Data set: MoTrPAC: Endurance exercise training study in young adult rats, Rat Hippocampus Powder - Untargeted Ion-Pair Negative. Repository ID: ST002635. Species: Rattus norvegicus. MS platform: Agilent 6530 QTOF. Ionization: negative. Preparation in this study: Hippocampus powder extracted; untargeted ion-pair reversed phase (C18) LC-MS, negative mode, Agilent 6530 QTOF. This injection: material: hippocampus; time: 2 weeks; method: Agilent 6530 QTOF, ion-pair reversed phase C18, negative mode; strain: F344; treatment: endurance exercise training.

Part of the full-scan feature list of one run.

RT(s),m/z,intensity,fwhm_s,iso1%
853,985.012,1.2e3,13,-
853,546.259,1.2e3,31,-
853,974.047,1.2e3,12,-
853,918.066,1.1e3,7,-
853,971.043,1.1e3,9,-
853,1160.069,1.1e3,19,-
853,1100.070,1.1e3,19,-
853,586.327,1.0e3,10,-
853,956.051,8.6e2,7,-
854,741.791,4.0e3,29,-
854,1166.668,3.7e3,27,-
854,1187.023,2.2e3,22,-
854,494.279,1.7e3,7,-
854,1057.018,1.4e3,22,-
854,1065.007,1.4e3,27,-
854,1006.024,1.4e3,16,83
854,1000.043,1.3e3,10,93
854,954.018,1.2e3,10,-
854,945.014,9.7e2,5,-
854,932.024,9.0e2,13,-
854,387.015,8.8e2,10,-
855,1168.032,1.9e3,21,-
855,1074.046,1.9e3,16,-
855,1109.035,1.8e3,15,-
855,1049.023,1.7e3,12,-
855,1075.017,1.7e3,21,-
855,1147.023,1.6e3,26,-
855,1081.015,1.4e3,15,-
855,1055.027,1.4e3,11,-
855,995.020,1.3e3,10,-
855,686.192,1.1e3,9,-
855,999.023,1.1e3,8,-
855,993.007,1.0e3,8,-
855,392.289,1.0e3,6,-
855,955.006,1.0e3,10,-
855,988.026,1.0e3,8,-
855,225.181,9.6e2,5,-
855,960.025,9.2e2,12,-
855,930.031,9.1e2,7,-
856,826.786,3.9e3,51,-
856,911.764,3.8e3,34,-
856,1040.044,2.3e3,22,-
856,739.399,2.2e3,9,54
856,1095.037,1.8e3,10,-
856,1197.057,1.8e3,24,83
856,1186.066,1.8e3,18,-
856,1124.056,1.8e3,20,-
856,1188.062,1.7e3,18,96
856,1159.056,1.7e3,9,-
856,1079.040,1.7e3,11,89
856,1130.064,1.7e3,16,-
856,1191.059,1.7e3,28,81
856,1047.046,1.6e3,18,-
856,1127.055,1.6e3,26,-
856,1180.073,1.6e3,13,-
856,1133.039,1.6e3,18,-
856,1091.046,1.6e3,25,-
856,1072.061,1.5e3,21,-
856,1194.070,1.5e3,18,-
856,1035.045,1.5e3,25,-
856,1099.038,1.4e3,9,-
856,1126.058,1.4e3,20,-
856,1053.026,1.4e3,22,-
856,997.023,1.4e3,14,-
856,1140.055,1.4e3,21,-
856,948.048,1.2e3,11,-
856,516.254,1.2e3,9,-
856,992.053,1.1e3,21,-
856,977.023,1.1e3,10,-
856,545.282,1.0e3,24,-
856,947.023,9.5e2,13,-
856,962.044,9.1e2,9,-
857,1197.019,2.0e3,22,-
857,1191.022,2.0e3,31,-
857,598.330,1.9e3,9,-
857,1129.016,1.9e3,22,-
857,1181.015,1.8e3,23,-
857,1174.037,1.8e3,15,-
857,1113.030,1.7e3,11,-
857,1062.025,1.5e3,14,-
857,486.865,1.5e3,25,-
857,1051.013,1.4e3,25,-
857,141.014,1.3e3,15,-
857,1021.026,1.3e3,14,-
857,994.017,1.2e3,11,-
857,928.013,1.2e3,25,91
857,939.030,1.2e3,31,-
857,967.013,1.1e3,15,-
857,948.017,1.1e3,13,-
857,964.998,1.1e3,9,-
857,936.015,1.1e3,13,-
857,909.009,1.0e3,7,-
858,1193.049,2.1e3,14,-
858,1038.028,2.0e3,42,-
858,1135.058,1.9e3,25,-
858,1042.043,1.6e3,8,-
858,1117.052,1.6e3,29,-
858,1075.042,1.6e3,26,-
858,1188.086,1.6e3,13,-
858,1070.059,1.5e3,19,-
858,1154.055,1.5e3,17,-
858,1144.063,1.5e3,8,103
858,1015.047,1.5e3,30,-
858,1164.062,1.4e3,9,-
858,960.041,1.4e3,9,-
858,1090.052,1.4e3,19,-
858,1002.040,1.3e3,12,-
858,994.051,1.3e3,15,-
858,957.023,1.2e3,22,-
858,954.047,1.2e3,9,-
858,1019.042,1.2e3,14,-
858,987.036,1.1e3,11,-
858,512.307,1.1e3,28,-
858,686.210,9.7e2,9,-
859,826.767,3.5e3,27,-
859,467.275,3.0e3,21,-
859,1038.008,2.6e3,27,-
859,401.889,2.3e3,24,-
859,1084.027,1.9e3,20,-
859,1119.017,1.8e3,11,101
859,1189.018,1.8e3,27,-
859,1042.017,1.7e3,26,-
859,1133.018,1.7e3,15,95
859,542.303,1.6e3,27,-
859,1143.019,1.6e3,32,-
859,1193.021,1.6e3,27,-
859,1045.010,1.4e3,21,-
859,1019.009,1.4e3,13,-
859,958.009,1.3e3,23,-
859,973.002,1.3e3,9,-
859,971.003,9.8e2,9,-
860,1040.018,2.8e3,24,-
860,544.265,2.0e3,11,-
860,1074.025,2.0e3,21,-
860,1126.036,1.9e3,32,-
860,1195.018,1.9e3,30,97
860,1169.023,1.8e3,18,97
860,1054.016,1.7e3,22,-
860,1107.017,1.7e3,15,-
860,1151.017,1.7e3,9,100
860,1036.019,1.6e3,17,-
860,1145.024,1.6e3,33,113
860,1003.013,1.5e3,25,-
860,316.912,1.3e3,16,-
860,1024.021,1.2e3,21,-
860,471.991,1.2e3,16,-
860,560.265,1.1e3,14,-
860,469.272,1.0e3,10,-
860,933.003,9.1e2,18,-
861,1165.023,1.8e3,24,-
861,1182.068,1.8e3,20,-
861,1096.047,1.8e3,9,-
861,1052.058,1.5e3,20,-
861,1004.042,1.5e3,10,-
861,132.923,1.3e3,9,-
861,1009.027,1.3e3,16,-
861,1162.072,1.2e3,12,-
861,952.022,1.0e3,21,-
862,472.250,2.4e3,20,-
862,1118.028,2.1e3,19,-
862,520.067,1.8e3,5,-
862,1135.013,1.7e3,14,-
862,1141.024,1.7e3,19,101
862,1072.017,1.7e3,6,-
862,1105.009,1.6e3,11,-
862,1083.021,1.6e3,18,-
862,1079.005,1.5e3,8,-
862,1127.018,1.5e3,21,109
862,1018.023,1.5e3,20,-
862,1052.024,1.5e3,25,-
862,690.018,1.5e3,7,-
862,1049.012,1.4e3,12,-
862,1046.024,1.4e3,20,-
862,1032.017,1.3e3,16,-
862,1016.025,1.3e3,33,-
862,942.020,1.3e3,21,-
862,632.259,1.1e3,7,-
862,910.988,1.0e3,18,-
862,959.012,9.6e2,12,-
862,910.019,9.0e2,11,-
863,1104.027,2.0e3,20,-
863,1192.038,1.9e3,37,-
863,1106.024,1.8e3,14,-
863,1156.025,1.8e3,20,-
863,1164.034,1.8e3,28,-
863,1184.035,1.8e3,20,-
863,1182.034,1.7e3,11,-
863,435.091,1.7e3,5,-
863,1188.023,1.7e3,10,-
863,1056.020,1.7e3,19,-
863,1148.029,1.6e3,33,-
863,1099.016,1.6e3,30,105
863,1020.029,1.5e3,23,-
863,1149.017,1.5e3,21,-
863,755.224,1.5e3,5,-
863,1058.028,1.5e3,20,-
863,966.009,1.5e3,16,-
863,1044.021,1.4e3,19,-
863,970.015,1.4e3,9,-
863,1064.027,1.3e3,15,-
